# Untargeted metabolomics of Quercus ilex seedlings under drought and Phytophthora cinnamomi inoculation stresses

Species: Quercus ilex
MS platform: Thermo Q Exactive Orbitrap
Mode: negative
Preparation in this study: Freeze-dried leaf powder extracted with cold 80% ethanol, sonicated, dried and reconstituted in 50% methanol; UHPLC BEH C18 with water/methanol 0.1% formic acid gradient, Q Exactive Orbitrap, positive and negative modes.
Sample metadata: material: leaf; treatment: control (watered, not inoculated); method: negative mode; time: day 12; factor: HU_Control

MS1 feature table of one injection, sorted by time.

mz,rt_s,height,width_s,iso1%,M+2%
145.014,33,1.3e6,4,-,-
136.991,33,1.2e6,4,-,-
404.087,33,1.0e6,3,-,-
496.142,33,9.2e5,3,-,-
189.004,33,3.0e6,4,-,-
605.193,33,3.0e6,2,-,-
209.013,33,2.9e6,2,-,-
232.046,33,2.7e6,4,-,-
348.098,33,2.6e6,3,-,-
211.082,33,2.5e6,5,-,-
408.119,33,2.4e6,3,-,-
190.690,33,2.1e6,4,-,-
190.036,33,2.1e6,2,-,-
246.007,33,2.0e6,2,-,-
415.109,33,2.0e6,2,-,-
473.151,33,2.0e6,4,-,-
134.047,33,1.9e6,2,-,-
265.056,33,1.9e6,2,-,-
687.067,33,1.8e6,2,-,-
643.172,33,1.7e6,2,-,-
579.029,33,1.7e6,4,-,-
191.425,33,1.7e6,3,-,-
174.040,33,1.6e6,4,-,-
233.030,33,1.3e6,4,-,-
519.193,33,1.2e6,2,-,-
236.077,33,1.2e6,4,-,-
535.130,33,7.9e5,4,-,-
147.030,34,8.4e6,6,-,-
71.014,34,8.2e6,5,-,-
160.842,34,6.4e6,4,-,-
686.065,34,4.8e6,2,56,-
341.108,34,4.6e6,5,14,-
203.020,34,4.4e6,5,-,-
193.071,34,3.2e6,2,-,-
175.025,34,2.7e6,4,-,-
208.054,34,2.6e6,7,-,-
164.836,34,1.9e6,4,-,-
343.066,34,1.8e6,4,-,-
422.098,34,1.5e6,3,-,-
187.025,34,1.1e6,2,-,-
323.079,34,8.3e5,3,-,-
933.062,34,8.1e5,2,-,-
177.040,34,8.0e6,6,10,-
355.030,34,6.1e6,3,16,-
165.077,34,5.7e6,4,-,-
162.839,34,5.4e6,4,-,-
321.063,34,3.6e6,3,-,-
783.068,34,3.4e6,2,-,-
645.188,34,2.5e6,3,29,-
395.086,34,1.9e6,4,-,-
782.097,34,1.1e6,2,-,-
307.067,34,1.1e6,2,-,-
285.842,34,1.0e6,2,-,-
257.811,34,1.0e6,2,-,-
98.956,34,9.0e6,2,-,-
170.993,34,4.1e6,5,-,-
321.013,34,3.2e6,4,-,-
192.310,34,2.5e6,5,-,-
209.077,34,1.9e6,5,-,-
141.019,34,1.7e6,4,-,-
219.014,34,1.6e6,9,-,-
171.030,34,1.2e6,3,-,-
209.022,34,1.1e6,3,-,-
509.127,34,9.0e5,3,-,-
191.112,34,8.6e5,4,-,-
429.032,34,6.2e6,3,16,-
303.002,34,3.2e6,5,-,-
220.054,34,1.2e6,14,-,-
222.978,34,1.2e6,6,-,-
160.061,34,9.4e5,3,-,-
278.981,34,9.2e5,2,-,-
134.894,35,7.4e6,2,-,-
647.203,35,5.5e6,3,26,-
181.072,35,3.2e6,10,-,-
99.009,35,3.1e6,10,-,-
161.009,35,2.4e6,4,-,-
188.056,35,1.7e6,4,-,-
189.808,35,1.6e6,2,-,-
97.959,35,1.4e6,4,-,-
321.022,35,1.1e6,4,-,-
306.997,35,1.0e6,2,-,-
497.130,35,1.0e6,4,-,-
287.839,35,8.4e5,2,-,-
523.130,35,4.1e6,4,27,-
117.019,35,3.8e6,5,-,-
127.003,35,3.1e6,6,-,-
441.033,35,2.2e6,3,-,-
209.056,35,2.1e6,4,-,-
277.054,35,2.0e6,10,-,-
98.964,35,1.8e6,7,-,-
449.034,35,1.7e6,4,-,-
191.010,35,1.6e6,3,-,-
745.174,35,1.6e6,3,-,-
318.997,35,1.4e6,3,-,-
174.012,35,1.3e6,4,-,-
154.999,35,1.3e6,4,-,-
135.895,35,1.1e6,3,-,-
204.051,35,9.3e5,4,-,-
247.027,35,8.4e5,3,-,-
513.145,35,4.5e6,5,-,-
100.933,35,3.7e6,9,-,-
419.048,35,2.8e6,5,27,22
136.891,35,2.7e6,3,-,-
139.003,35,1.5e6,16,-,-
457.075,35,9.1e5,2,-,-
435.125,35,8.1e5,3,-,-
325.077,36,6.7e6,5,19,-
78.959,36,5.5e6,3,-,-
194.937,36,5.0e6,4,-,-
436.030,36,2.4e6,4,23,-
443.140,36,1.9e6,3,-,-
72.993,36,1.2e6,8,-,-
259.022,36,9.0e5,4,-,-
194.927,36,2.7e6,4,-,-
327.035,36,2.5e6,3,-,-
103.004,36,2.3e6,5,-,-
403.033,36,2.1e6,4,-,-
238.993,36,1.0e6,3,-,-
216.051,36,9.7e5,2,-,-
349.044,36,9.3e5,2,-,-
389.036,36,9.1e5,3,-,-
405.101,36,6.3e6,4,-,-
311.005,36,5.8e6,3,-,-
448.031,36,5.3e6,4,-,-
91.004,36,4.7e6,3,-,-
224.926,36,2.4e6,3,-,-
228.981,36,1.6e6,4,-,-
216.909,36,1.6e6,3,-,-
166.975,36,8.7e5,6,-,-
387.010,36,8.2e5,4,-,-
112.981,37,1.5e6,3,-,-
78.959,37,6.2e6,3,-,-
196.895,37,5.5e6,3,-,-
311.015,37,2.2e6,4,-,-
216.919,37,1.3e6,5,-,-
435.994,37,1.3e6,3,-,-
347.059,37,5.0e6,3,15,-
447.995,37,1.1e6,3,-,-
405.065,37,1.0e6,2,-,-
197.895,37,8.1e5,3,-,-
230.991,38,4.4e6,7,-,-
389.989,38,3.5e6,3,21,-
310.969,38,1.2e6,3,-,-
259.043,38,2.6e6,3,10,26
252.963,38,2.4e6,5,-,-
112.981,38,2.1e6,4,-,-
335.978,38,8.7e5,4,-,-
247.022,39,9.5e5,4,-,-
89.024,39,7.1e6,1,-,-
321.063,39,4.7e6,3,13,-
133.010,39,2.2e6,3,-,-
377.989,39,1.6e6,5,18,-
379.067,39,1.4e6,5,-,-
351.074,39,1.1e6,3,-,-
347.023,39,1.0e6,5,-,-
291.053,39,2.4e6,4,13,-
320.067,39,1.0e6,3,-,-
333.027,39,1.0e6,4,-,-
290.056,39,7.7e5,4,-,-
78.959,39,5.2e6,2,-,-
274.025,39,3.2e6,4,10,40
133.009,39,2.7e6,5,-,-
133.021,39,1.7e6,7,-,-
283.902,39,9.0e5,3,-,-
232.939,40,3.0e6,6,-,-
137.024,40,1.5e6,32,-,-
321.082,40,6.2e6,5,14,3
331.947,40,5.3e6,3,17,-
289.017,40,3.6e6,3,10,-
252.973,40,3.0e6,4,-,-
419.061,40,1.8e6,5,15,-
201.001,40,1.3e6,3,-,-
231.931,40,1.2e6,3,-,-
389.953,40,1.0e6,4,22,-
319.947,40,1.0e6,3,-,-
175.061,40,2.7e6,11,-,-
465.088,40,9.9e5,8,-,-
271.022,41,1.7e6,4,-,-
134.047,41,2.4e6,3,-,-
643.172,41,1.6e6,4,31,-
231.031,41,8.6e5,2,-,-
281.088,42,5.9e6,3,10,-
114.990,42,2.2e6,10,-,-
129.019,43,2.6e6,15,-,-
605.193,43,3.6e6,3,26,7
210.962,43,3.6e6,19,-,-
171.030,44,1.0e6,5,-,-
297.119,44,6.6e6,3,11,-
395.096,44,4.9e6,3,13,-
426.161,44,1.4e6,3,23,-
411.112,44,1.2e6,3,-,-
333.095,44,8.0e5,3,-,-
387.151,44,7.9e5,3,-,-
337.077,44,4.4e6,3,13,-
304.078,44,3.4e6,3,-,-
100.933,44,2.7e6,2,-,-
78.959,45,5.3e6,6,-,-
188.056,45,1.2e6,4,-,-
71.014,45,1.1e6,11,-,-
315.072,45,8.7e5,4,27,-
100.933,46,3.1e6,4,-,-
389.036,46,1.2e6,5,19,-
208.983,46,1.1e6,7,-,-
355.030,46,2.9e6,4,17,-
313.114,46,2.7e6,6,14,-
162.903,46,1.2e6,7,-,-
187.001,46,9.2e5,7,-,-
365.085,46,8.5e5,4,-,-
353.015,46,7.8e5,4,-,-
157.012,47,1.1e6,7,-,-
144.923,47,1.3e6,172,-,-
159.030,48,2.7e6,23,-,-
129.039,48,3.5e6,7,3,-
147.030,48,2.9e6,4,7,-
191.011,48,1.2e6,5,-,-
172.061,49,3.5e6,10,9,-
191.027,50,1.1e6,5,-,-
289.937,50,4.5e6,6,-,-
100.933,50,3.5e6,2,-,-
310.978,50,2.9e6,7,8,-
341.908,50,1.6e6,7,-,-
191.011,50,1.6e6,4,-,-
191.013,50,1.4e6,3,-,-
290.946,50,1.3e6,6,-,-
361.058,50,1.2e6,6,-,-
405.028,50,1.1e6,4,19,-
184.955,50,1.0e6,7,-,-
133.014,50,4.0e6,3,-,-
87.009,50,2.5e6,9,-,-
112.982,50,2.3e6,5,-,-
259.007,50,9.3e5,5,-,-
191.029,51,1.3e6,7,-,-
342.044,51,8.7e5,5,-,-
100.933,51,3.0e6,9,-,-
197.022,51,1.1e6,9,-,-
143.035,52,3.1e6,6,-,-
349.054,52,1.4e6,4,-,-
251.077,52,8.3e6,5,9,-
343.067,52,5.0e6,3,15,-
290.088,52,2.5e6,5,14,-
259.022,52,1.9e6,10,8,-
168.066,52,1.2e6,3,-,-
441.045,52,1.1e6,3,19,-
275.038,52,3.0e6,10,11,-
204.088,52,1.1e6,4,-,-
247.994,53,3.2e6,5,-,-
112.981,53,2.0e6,7,-,-
82.946,53,3.1e6,2,-,-
272.958,53,8.3e5,8,-,-
196.023,54,3.8e6,7,5,-
160.061,54,3.0e6,11,-,-
133.050,54,2.0e6,13,7,-
227.960,54,1.8e6,4,-,-
279.060,54,1.3e6,3,12,-
257.078,54,1.0e6,3,-,-
84.943,54,2.3e6,4,-,-
130.930,54,1.5e6,5,-,-
224.913,54,9.3e5,4,-,-
82.946,55,3.5e6,3,-,-
268.044,55,8.4e5,2,-,-
315.036,55,1.1e6,5,15,-
173.082,56,1.3e6,8,8,-
341.039,56,1.3e6,4,-,-
337.093,56,7.7e5,4,19,-
243.062,57,2.6e6,4,11,-
289.068,57,1.7e6,5,13,-
361.077,57,9.0e5,6,-,-
616.052,57,3.3e6,5,60,-
112.982,57,2.0e6,2,-,-
112.982,58,1.9e6,7,-,-
180.066,58,8.5e5,5,-,-
327.129,58,8.5e5,7,-,-
187.025,58,4.9e6,9,7,-
130.051,58,2.4e6,10,8,-
100.933,59,2.5e6,2,-,-
112.981,59,1.9e6,2,-,-
185.006,59,1.6e6,7,-,-
283.103,59,1.3e6,7,13,-
599.019,59,8.5e5,4,26,-
236.978,59,2.4e6,8,-,-
205.035,59,1.7e6,11,-,-
73.029,59,1.2e6,8,-,-
257.028,59,8.7e5,7,-,-
214.996,60,2.2e6,8,-,-
175.025,60,1.9e6,10,8,-
532.049,61,9.0e6,6,50,-
100.933,61,2.5e6,1,-,-
112.982,61,1.8e6,5,-,-
581.037,61,1.0e6,6,52,-
216.944,61,8.6e5,8,-,-
142.051,62,1.4e6,10,-,-
633.073,62,1.2e6,5,30,-
317.087,62,1.7e6,6,15,-
253.093,62,9.0e6,7,9,2
327.036,62,2.2e6,6,15,-
445.060,63,2.3e6,3,16,-
429.044,63,6.8e6,5,17,4
399.054,63,1.2e6,3,18,-
237.007,63,9.0e5,8,-,-
125.024,64,4.3e6,33,-,-
147.030,64,2.6e6,8,7,-
112.982,64,1.9e6,7,-,-
100.934,64,2.8e6,4,-,-
123.009,65,4.5e6,2,9,-
147.030,65,2.6e6,6,-,-
100.933,65,3.1e6,5,-,-
288.973,65,2.3e6,9,9,-
237.001,65,1.9e6,9,-,-
166.998,66,8.3e6,8,-,-
185.009,66,3.5e6,9,10,-
313.936,66,1.9e6,9,14,-
169.007,66,1.6e6,4,-,-
204.991,66,8.3e5,10,-,-
169.020,66,1.4e6,9,-,-
361.077,66,1.2e6,11,-,-
129.019,66,1.2e6,10,-,-
609.125,66,1.1e6,6,-,-
141.019,66,1.7e6,10,-,-
694.062,68,2.4e6,3,65,-
139.004,68,9.5e5,13,-,-
78.959,68,4.4e6,2,-,-
112.982,68,1.6e6,8,-,-
113.989,69,6.3e6,9,-,-
549.023,69,1.1e6,5,53,-
133.050,69,4.0e6,2,-,-
561.022,69,1.1e6,4,23,-
125.024,70,8.8e6,2,-,-
393.080,70,8.1e5,18,-,-
295.103,70,6.4e6,17,12,2
645.188,70,3.3e6,5,24,-
147.066,71,8.0e5,7,-,-
100.933,71,2.8e6,5,-,-
391.947,71,8.2e5,9,-,-
264.975,72,1.5e6,9,10,16
933.064,72,1.4e6,4,-,-
166.998,72,8.6e6,2,8,22
337.020,72,4.4e6,9,15,-
347.021,72,3.1e6,4,16,-
355.030,72,1.3e6,9,-,-
346.025,72,9.5e5,3,-,-
100.934,72,2.4e6,1,-,-
329.087,72,1.5e6,6,-,-
359.062,72,1.0e6,13,16,-
515.016,73,1.0e6,6,61,-
78.959,73,4.6e6,4,-,-
148.965,73,1.5e6,4,-,-
147.030,73,1.3e6,47,-,-
200.056,74,4.3e6,13,9,-
133.050,75,5.4e6,6,-,-
429.044,75,9.7e5,7,19,-
698.059,75,8.8e5,5,14,-
483.078,75,8.0e5,6,-,-
664.070,76,1.8e6,6,61,-
735.053,76,6.7e6,5,73,-
697.056,76,2.4e6,5,74,-
685.057,76,1.4e6,6,60,-
78.959,77,5.4e6,4,-,-
100.933,77,2.3e6,5,-,-
746.045,77,1.4e6,6,74,-
688.071,77,9.4e5,6,-,-
735.523,77,8.6e5,5,78,-
78.959,78,5.9e6,3,-,-
637.057,79,8.0e5,6,29,-
100.934,79,2.2e6,5,-,-
100.934,80,2.2e6,1,-,-
647.204,80,8.5e6,5,25,7
113.989,80,6.2e6,5,-,-
745.181,80,1.4e6,5,26,-
282.084,80,8.2e5,6,16,-
773.092,81,9.4e5,10,-,-
783.068,81,3.5e6,5,36,10
205.035,81,9.0e5,16,11,-
391.031,81,2.6e6,6,40,-
147.066,81,1.0e6,21,-,-
78.959,82,5.7e6,6,-,-
182.046,82,1.3e6,6,12,-
421.135,83,1.0e6,18,19,-
100.934,84,2.2e6,3,-,-
609.125,86,9.5e5,11,-,-
91.004,87,6.9e6,195,-,-
343.067,88,7.1e6,9,16,3
441.044,88,2.0e6,10,18,-
186.077,88,2.0e6,17,-,-
78.959,89,5.9e6,5,-,-
100.933,89,2.2e6,5,-,-
411.024,89,1.2e6,14,16,-
201.040,90,2.8e6,16,9,-
78.959,93,6.7e6,3,-,-
100.933,94,2.2e6,2,-,-
154.928,94,8.5e5,86,-,-
87.009,94,8.2e5,4,-,-
101.024,95,9.9e5,5,-,-
112.989,96,1.8e6,6,-,-
315.072,96,9.3e5,21,17,-
142.975,97,2.1e6,133,-,-
78.959,97,6.2e6,3,-,-
113.989,97,6.0e6,5,-,-
176.936,97,4.7e6,92,-,-
100.933,97,2.4e6,5,-,-
198.918,97,8.9e5,87,-,-
